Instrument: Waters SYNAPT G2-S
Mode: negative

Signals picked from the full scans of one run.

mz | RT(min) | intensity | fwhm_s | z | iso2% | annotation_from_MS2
413.137 | 5.15 | 6.7e3 | 16 | - | - |
229.016 | 5.15 | 6.5e3 | 25 | - | - |
265.103 | 5.15 | 4.2e3 | 16 | - | - |
481.122 | 5.15 | 1.6e3 | 16 | - | - |
318.131 | 5.15 | 1.3e3 | 20 | - | - |
217.016 | 5.15 | 1.1e3 | 12 | - | - |
455.148 | 5.15 | 1.1e3 | 28 | - | - |
149.060 | 5.15 | 1.0e3 | 12 | - | - |
273.168 | 5.23 | 2.1e3 | 28 | - | - |
477.096 | 5.28 | 3.6e3 | 28 | 1 | - |
145.930 | 5.28 | 2.6e3 | 137 | - | - |
361.146 | 5.28 | 2.2e3 | 16 | 1 | - |
130.966 | 5.28 | 2.0e3 | 89 | - | - |
355.135 | 5.28 | 1.9e3 | 25 | - | - |
195.912 | 5.28 | 1.1e3 | 64 | - | - |
437.102 | 5.34 | 6.1e3 | 20 | - | - |
239.901 | 5.42 | 1.9e3 | 109 | - | - |
285.041 | 5.42 | 1.1e3 | 21 | - | - |
381.114 | 5.48 | 2.3e3 | 25 | - | - |
383.165 | 5.48 | 1.6e3 | 12 | - | - |
141.092 | 5.48 | 1.5e3 | 20 | - | - |
235.924 | 5.48 | 1.5e3 | 181 | - | - |
473.137 | 5.56 | 2.8e4 | 16 | 1 | - |
199.096 | 5.56 | 2.9e3 | 21 | - | - |
221.078 | 5.56 | 1.8e3 | 32 | - | - |
439.153 | 5.61 | 7.5e4 | 20 | 1 | - |
461.135 | 5.61 | 2.2e4 | 16 | 1 | - |
219.064 | 5.61 | 1.4e3 | 36 | - | - |
385.163 | 5.61 | 1.3e3 | 25 | - | - |
451.116 | 5.61 | 1.2e3 | 20 | - | - |
339.105 | 5.61 | 1.1e3 | 15 | - | - |
383.128 | 5.61 | 1.0e3 | 20 | - | - |
449.194 | 5.69 | 2.9e3 | 15 | - | - |
377.177 | 5.69 | 1.6e3 | 15 | - | - |
242.941 | 5.75 | 1.1e3 | 84 | - | - |
213.021 | 5.81 | 7.8e3 | 20 | - | - | C9H9O4S-
383.165 | 5.81 | 2.6e3 | 15 | - | - |
455.146 | 5.81 | 1.4e3 | 15 | - | - |
409.143 | 5.89 | 1.4e3 | 20 | - | - |
245.138 | 5.89 | 1.0e3 | 28 | - | - |
198.112 | 5.94 | 7.3e3 | 13 | - | - |
343.080 | 5.94 | 5.3e3 | 12 | - | - |
363.161 | 5.94 | 4.5e3 | 20 | - | - |
345.151 | 5.94 | 4.3e3 | 25 | - | - |
444.173 | 5.94 | 1.5e3 | 20 | - | - |
413.136 | 5.94 | 1.4e3 | 28 | - | - |
537.222 | 5.94 | 1.2e3 | 24 | - | - |
541.255 | 6.02 | 2.1e5 | 17 | 1 | 6 |
495.214 | 6.02 | 1.5e5 | 17 | - | - |
609.240 | 6.02 | 2.1e4 | 20 | - | - |
439.153 | 6.02 | 8.0e3 | 17 | 1 | - |
413.211 | 6.02 | 7.7e3 | 25 | - | - |
375.186 | 6.02 | 7.3e3 | 17 | - | - |
427.154 | 6.02 | 3.2e3 | 17 | - | - |
443.175 | 6.02 | 2.6e3 | 20 | - | - |
407.186 | 6.02 | 2.3e3 | 21 | - | - |
401.139 | 6.02 | 1.3e3 | 36 | - | - |
473.231 | 6.02 | 1.3e3 | 25 | - | - |
449.138 | 6.02 | 1.3e3 | 17 | - | - |
479.194 | 6.08 | 1.1e4 | 20 | 1 | - |
317.119 | 6.08 | 5.0e3 | 25 | - | - |
445.200 | 6.08 | 4.2e3 | 13 | 1 | - |
385.105 | 6.08 | 4.2e3 | 25 | - | - |
361.171 | 6.08 | 3.6e3 | 20 | - | - |
331.112 | 6.08 | 3.1e3 | 28 | - | - |
271.151 | 6.08 | 2.1e3 | 17 | - | - |
511.208 | 6.08 | 1.3e3 | 28 | - | - |
477.225 | 6.16 | 6.6e3 | 20 | - | - |
377.175 | 6.16 | 4.3e3 | 15 | - | - |
431.220 | 6.16 | 2.5e3 | 15 | - | - |
259.179 | 6.16 | 2.3e3 | 20 | - | - |
499.207 | 6.16 | 2.2e3 | 25 | - | - |
361.144 | 6.16 | 1.7e3 | 24 | - | - |
403.154 | 6.16 | 1.5e3 | 24 | - | - |
443.184 | 6.16 | 1.4e3 | 33 | - | - |
539.239 | 6.22 | 4.1e5 | 17 | - | - |
201.111 | 6.22 | 1.0e4 | 15 | - | - |
431.184 | 6.22 | 9.1e3 | 20 | 1 | - |
577.214 | 6.22 | 6.8e3 | 28 | - | - |
223.094 | 6.22 | 3.4e3 | 20 | - | - |
447.215 | 6.22 | 3.3e3 | 17 | - | - |
383.148 | 6.22 | 3.1e3 | 28 | - | - |
501.176 | 6.22 | 3.1e3 | 20 | - | - |
165.091 | 6.22 | 2.6e3 | 37 | - | - |
435.216 | 6.22 | 1.8e3 | 28 | - | - |
497.230 | 6.22 | 1.8e3 | 12 | - | - |
359.130 | 6.22 | 1.6e3 | 20 | - | - |
246.073 | 6.22 | 1.2e3 | 25 | - | - |
462.169 | 6.28 | 2.4e4 | 28 | 1 | - |
425.174 | 6.28 | 1.4e4 | 15 | 1 | - |
385.163 | 6.28 | 5.8e3 | 15 | 1 | - |
213.111 | 6.28 | 5.6e3 | 20 | - | - |
503.240 | 6.28 | 5.1e3 | 20 | - | - |
267.121 | 6.28 | 3.6e3 | 15 | - | - |
235.093 | 6.28 | 2.7e3 | 32 | - | - |
527.275 | 6.28 | 1.9e3 | 24 | - | - |
513.260 | 6.28 | 1.6e3 | 24 | - | - |
476.149 | 6.28 | 1.4e3 | 28 | - | - |
548.296 | 6.28 | 1.3e3 | 12 | - | - |
411.157 | 6.28 | 1.3e3 | 40 | - | - |
